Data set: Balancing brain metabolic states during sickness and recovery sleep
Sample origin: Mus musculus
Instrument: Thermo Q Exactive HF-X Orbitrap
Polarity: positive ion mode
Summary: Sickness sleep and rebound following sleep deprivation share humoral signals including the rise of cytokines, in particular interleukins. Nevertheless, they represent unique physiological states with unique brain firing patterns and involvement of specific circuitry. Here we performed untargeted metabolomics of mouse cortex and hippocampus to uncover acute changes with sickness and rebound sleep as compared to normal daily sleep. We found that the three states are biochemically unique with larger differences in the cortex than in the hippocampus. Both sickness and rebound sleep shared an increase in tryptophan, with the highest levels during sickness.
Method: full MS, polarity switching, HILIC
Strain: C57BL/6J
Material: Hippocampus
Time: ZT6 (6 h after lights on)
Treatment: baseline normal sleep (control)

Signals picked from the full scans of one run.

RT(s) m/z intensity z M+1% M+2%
243 67.2761 2.7e5 - - -
244 119.0352 5.6e5 - - -
244 159.0651 4.0e5 - - -
244 389.0914 2.5e5 - - -
245 67.0249 2.8e6 - - -
245 67.0253 2.2e6 - - -
245 268.1382 1.6e6 1 10 -
245 294.1001 7.8e5 - - -
245 139.1117 3.6e5 - - -
245 196.0802 2.6e5 - - -
246 98.0712 3.5e6 - - -
246 85.0760 3.3e6 - - -
246 112.0868 2.4e6 - - -
246 110.0712 2.2e6 - - -
246 97.0760 1.6e6 - - -
246 122.0712 1.4e6 - - -
246 151.0973 1.3e6 - - -
246 84.0556 1.1e6 - - -
246 103.0865 1.1e6 - - -
246 140.0818 1.1e6 - - -
246 99.0552 1.0e6 - - -
246 137.0587 8.3e5 - - -
246 163.0977 7.4e5 - - -
246 109.0760 6.6e5 - - -
246 125.0821 5.3e5 - - -
246 149.0821 4.0e5 - - -
246 126.0661 4.0e5 - - -
246 115.0865 3.7e5 - - -
246 87.0553 3.3e5 - - -
246 101.0345 3.2e5 - - -
246 142.0974 3.1e5 - - -
246 167.0925 3.0e5 - - -
246 148.0869 3.0e5 - - -
246 176.0924 2.9e5 - - -
246 154.0974 2.8e5 - - -
246 332.3306 2.5e5 - - -
247 268.0693 1.5e6 - - -
247 141.0909 3.6e5 - - -
247 489.3973 3.4e5 - - -
247 84.0807 2.9e5 - - -
248 127.0753 3.8e5 - - -
249 172.2058 8.5e5 1 12 -
249 268.0816 2.7e5 - - -
251 135.1015 3.3e6 - - -
251 163.0752 4.0e5 - - -
251 153.1273 2.6e5 - - -
253 111.0804 2.9e5 - - -
253 289.2481 2.8e5 - - -
254 212.0705 3.5e5 - - -
255 194.0845 4.4e6 - - -
255 125.0709 4.1e6 - - -
255 132.1019 1.5e6 - - -
255 118.0498 2.7e5 - - -
257 154.1073 2.0e6 - - -
259 258.1696 5.8e5 - - -
259 276.1800 3.2e5 - - -
260 71.0491 7.6e5 - - -
260 212.0902 4.8e5 - - -
260 331.2222 2.9e5 - - -
260 420.1622 2.5e5 - - -
261 199.0365 7.8e5 - - -
263 115.0631 5.3e5 - - -
264 124.0967 2.2e6 - - -
264 206.1022 3.7e5 - - -
264 383.2170 2.6e5 - - -
264 339.0811 2.5e5 - - -
265 135.1015 3.2e6 - - -
265 412.1627 4.4e5 - - -
265 210.1144 3.0e5 - - -
266 254.1402 2.4e6 - - -
266 258.0808 1.1e6 - - -
266 101.0708 6.6e5 - - -
266 73.0647 4.8e5 - - -
266 280.1619 3.2e5 - - -
268 237.1137 1.6e6 1 14 -
268 253.1438 5.1e5 - - -
269 236.1172 3.4e5 - - -
270 115.0865 3.3e5 - - -
270 445.1641 3.1e5 - - -
270 259.0956 2.6e5 - - -
270 167.0912 2.4e5 - - -
271 160.0967 3.3e6 - - -
271 137.0685 6.6e5 - - -
271 447.1807 3.8e5 - - -
271 186.0931 3.0e5 - - -
271 161.0920 2.9e5 - - -
272 241.2033 2.7e6 2 24 -
272 154.1237 2.5e5 - - -
273 135.1015 3.2e6 - - -
273 384.2029 3.2e6 - - -
273 302.1253 8.2e5 - - -
273 451.2449 3.1e5 - - -
273 356.1539 2.6e5 - - -
274 298.1663 5.7e6 - - -
274 262.1329 6.4e5 - - -
274 85.0759 4.0e5 - - -
274 161.1000 2.7e5 - - -
275 171.1127 4.8e6 - - -
275 319.0956 8.1e5 - - -
275 240.1440 2.9e5 - - -
275 119.0594 2.7e5 - - -
277 155.1106 3.4e6 1 14 -
277 303.1217 3.2e6 1 10 -
277 423.1822 1.9e6 - - -
277 89.0596 1.1e6 - - -
277 245.1188 7.4e5 - - -
277 528.2618 4.1e5 - - -
277 117.0909 2.9e5 - - -
277 244.1225 2.8e5 - - -
278 280.1435 5.2e6 1 9 42
278 160.0967 4.3e6 - - -
278 125.0709 3.5e6 - - -
278 159.0627 3.4e6 1 6 -
278 263.1293 2.5e6 1 13 -
278 228.2320 1.9e6 1 15 -
278 425.1987 1.5e6 1 17 -
278 82.0651 1.1e6 - - -
278 112.0756 1.0e6 - - -
278 385.2061 5.5e5 - - -
278 304.2994 4.8e5 - - -
278 154.1226 4.7e5 - - -
278 111.0440 3.7e5 - - -
278 187.1076 3.7e5 - - -
279 255.1434 1.9e6 - - -
279 137.0936 1.7e6 1 7 13
279 158.1175 8.6e5 - - -
279 424.2025 8.5e5 1 12 30
279 383.2065 8.1e5 - - -
279 215.1084 4.1e5 - - -
279 137.0884 3.7e5 - - -
280 80.0494 1.8e6 - - -
280 137.0837 1.6e6 - - -
280 166.0722 9.2e5 - - -
280 129.1045 6.1e5 - - -
280 154.1108 4.8e5 - - -
280 154.1042 3.3e5 - - -
280 424.1857 3.0e5 - - -
280 119.0806 3.0e5 - - -
280 119.0732 2.7e5 - - -
281 137.0940 1.5e6 - - -
281 150.0266 6.0e5 - - -
281 299.1696 5.9e5 - - -
281 281.1469 4.3e5 - - -
282 297.1699 1.3e6 - - -
282 137.0686 1.1e6 1 8 -
282 442.2254 3.8e5 - - -
283 124.0968 2.2e6 - - -
283 137.0829 2.0e6 - - -
283 137.0865 4.8e5 - - -
283 266.1230 4.1e5 - - -
283 154.1121 3.6e5 - - -
283 154.0924 3.3e5 - - -
283 137.0716 3.0e5 - - -
283 136.0637 2.9e5 - - -
284 137.0681 1.2e6 1 7 -
284 137.0840 1.2e6 - - -
284 137.0929 5.3e5 - - -
286 154.1111 2.9e5 - - -
287 182.1604 1.2e6 - - -
287 191.0854 3.9e5 - - -
287 402.1397 2.9e5 - - -
288 113.0345 3.5e6 1 4 -
288 218.1385 2.6e6 1 10 -
288 267.0584 3.9e5 - - -
288 191.1025 3.1e5 - - -
288 257.0843 2.9e5 - - -
289 137.0459 1.4e6 - - -
289 245.0766 1.1e6 1 12 -
289 229.1544 3.6e5 - - -
289 456.2456 3.1e5 - - -
290 205.0989 3.6e5 - - -
291 125.0709 3.8e6 - - -
291 85.0760 1.3e6 - - -
291 98.0712 1.2e6 - - -
291 112.0869 1.2e6 - - -
291 101.0709 1.0e6 - - -
291 110.0712 8.5e5 - - -
291 122.0712 6.9e5 - - -
291 97.0760 6.0e5 - - -
291 140.0818 4.7e5 - - -
291 136.0870 3.3e5 - - -
291 103.0865 3.3e5 - - -
291 163.0978 2.6e5 - - -
292 190.0821 2.6e5 - - -
293 176.1134 4.6e6 - - -
293 102.0661 3.1e6 - - -
293 130.0862 1.5e6 1 5 -
293 121.0825 4.1e5 - - -
295 121.0689 4.7e5 - - -
296 175.1099 3.5e5 - - -
299 102.0661 4.3e6 1 4 -
301 122.0689 1.3e6 - - -
301 104.1069 4.6e5 - - -
301 137.0582 2.7e5 - - -
303 330.0592 7.9e5 - - -
304 273.0839 6.0e5 1 10 -
305 175.1101 2.9e6 - - -
305 240.1089 1.9e6 1 12 -
305 98.0712 9.7e5 - - -
305 83.0603 8.3e5 - - -
